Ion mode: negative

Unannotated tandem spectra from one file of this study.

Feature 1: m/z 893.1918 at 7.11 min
strong (>30%): 893.1911
medium (5-30%): 707.1423

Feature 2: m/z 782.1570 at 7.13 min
strong (>30%): 782.1572

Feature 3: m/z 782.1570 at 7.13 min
strong (>30%): 782.1572 202.0788

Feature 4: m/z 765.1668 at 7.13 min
strong (>30%): 765.1667
medium (5-30%): 202.0788
weak (<5%): 745.1627 85.0197 619.1289

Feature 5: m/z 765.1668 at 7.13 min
strong (>30%): 765.1671 764.5086 765.5121

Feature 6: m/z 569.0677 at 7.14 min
strong (>30%): 569.0677

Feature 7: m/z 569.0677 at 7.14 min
strong (>30%): 282.9955
medium (5-30%): 505.0522 431.0330 299.0268 301.0060

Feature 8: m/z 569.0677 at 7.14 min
strong (>30%): 282.9950

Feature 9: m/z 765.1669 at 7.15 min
strong (>30%): 764.5084

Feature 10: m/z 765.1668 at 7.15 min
strong (>30%): 765.1666
medium (5-30%): 202.0788

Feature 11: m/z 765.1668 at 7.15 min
strong (>30%): 765.1669
medium (5-30%): 202.0788

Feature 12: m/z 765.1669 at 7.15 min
strong (>30%): 765.1669

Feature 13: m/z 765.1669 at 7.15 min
strong (>30%): 765.1664
medium (5-30%): 202.0788 745.1626 255.2325

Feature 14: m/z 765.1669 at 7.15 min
strong (>30%): 764.5084 765.1666 765.5123

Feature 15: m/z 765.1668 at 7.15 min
strong (>30%): 765.1665
medium (5-30%): 202.0788

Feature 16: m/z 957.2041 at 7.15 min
strong (>30%): 957.2037
medium (5-30%): 751.1493 771.1550

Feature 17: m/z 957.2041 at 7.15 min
strong (>30%): 765.1668 957.2041
medium (5-30%): 766.1699
weak (<5%): 767.1738

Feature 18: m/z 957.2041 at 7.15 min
strong (>30%): 957.2044
medium (5-30%): 771.1555 751.1498 731.1429 791.1609

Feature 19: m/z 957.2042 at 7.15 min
strong (>30%): 957.2041
medium (5-30%): 771.1558 751.1487

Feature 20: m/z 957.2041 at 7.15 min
strong (>30%): 957.2026
medium (5-30%): 771.1544 751.1479

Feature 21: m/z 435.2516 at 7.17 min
strong (>30%): 435.2516

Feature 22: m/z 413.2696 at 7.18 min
strong (>30%): 413.2696

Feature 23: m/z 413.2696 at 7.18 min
strong (>30%): 413.2688

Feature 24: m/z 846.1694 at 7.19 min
strong (>30%): 846.1693

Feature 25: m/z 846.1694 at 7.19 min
strong (>30%): 846.1682 845.3749

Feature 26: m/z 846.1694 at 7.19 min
strong (>30%): 846.1713

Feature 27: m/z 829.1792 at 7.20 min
strong (>30%): 829.1779 768.5450 280.2361 279.2326
medium (5-30%): 281.2389 769.5476 202.0788 767.5424 809.1714
weak (<5%): 663.1338

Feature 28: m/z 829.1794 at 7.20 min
strong (>30%): 829.1796 768.5547
medium (5-30%): 281.2486 279.2329 769.5581 202.0788

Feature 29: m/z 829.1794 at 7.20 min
strong (>30%): 829.1791 768.5551
medium (5-30%): 281.2487 279.2331 769.5583

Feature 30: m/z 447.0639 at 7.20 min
strong (>30%): 447.0639
